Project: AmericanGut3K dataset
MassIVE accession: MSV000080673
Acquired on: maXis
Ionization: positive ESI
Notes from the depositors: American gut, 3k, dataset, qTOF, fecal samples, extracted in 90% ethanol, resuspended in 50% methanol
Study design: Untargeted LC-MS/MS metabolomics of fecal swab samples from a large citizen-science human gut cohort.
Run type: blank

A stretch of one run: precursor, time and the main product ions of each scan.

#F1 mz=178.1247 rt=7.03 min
[91.054, 15]
[119.048, 16]
[135.946, 4]
[150.114, 6]
[155.057, 4]
[178.123, 100]

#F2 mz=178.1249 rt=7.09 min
[91.052, 7]
[119.010, 12]
[119.049, 25]
[119.093, 5]
[136.089, 8]
[150.065, 8]
[178.122, 100]

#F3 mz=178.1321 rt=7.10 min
[91.055, 48]
[119.050, 100]
[149.068, 42]

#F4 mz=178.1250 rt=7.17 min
[91.054, 4]
[119.048, 16]
[120.049, 4]
[136.095, 4]
[158.914, 3]
[160.068, 6]
[166.983, 4]
[178.122, 100]

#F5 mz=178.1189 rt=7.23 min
[91.054, 6]
[119.050, 30]
[163.072, 5]
[178.123, 100]

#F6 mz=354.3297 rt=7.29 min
[77.003, 7]
[79.019, 9]
[85.046, 7]
[89.042, 7]
[95.019, 11]
[97.100, 7]
[113.078, 12]
[117.071, 34]
[121.066, 6]
[127.093, 12]
[131.089, 9]
[145.103, 12]
[173.125, 7]
[198.113, 6]
[216.921, 6]
[217.201, 10]
[221.213, 7]
[225.064, 10]
[250.948, 7]
[252.965, 9]
[270.136, 6]
[271.092, 7]
[274.883, 7]
[285.261, 7]
[295.275, 7]
[331.254, 14]
[331.303, 100]
[332.306, 7]
[333.302, 11]
[337.282, 6]
[349.938, 6]
[352.236, 7]

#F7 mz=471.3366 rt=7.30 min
[171.017, 52]
[338.226, 100]
[343.221, 61]
[345.140, 76]
[466.321, 48]
[468.398, 67]

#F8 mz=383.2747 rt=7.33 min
[181.082, 4]
[283.291, 3]
[365.314, 6]
[381.241, 5]
[381.330, 7]
[383.277, 100]

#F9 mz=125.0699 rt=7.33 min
[83.059, 14]
[125.071, 100]

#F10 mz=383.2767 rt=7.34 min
[162.906, 4]
[233.117, 4]
[298.195, 3]
[318.042, 5]
[364.275, 3]
[365.214, 3]
[368.202, 3]
[369.283, 3]
[383.273, 100]

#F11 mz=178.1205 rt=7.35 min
[91.056, 5]
[94.030, 6]
[119.049, 22]
[178.122, 100]

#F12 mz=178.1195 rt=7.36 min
[91.055, 7]
[119.048, 14]
[120.049, 6]
[121.067, 5]
[137.060, 4]
[178.122, 100]
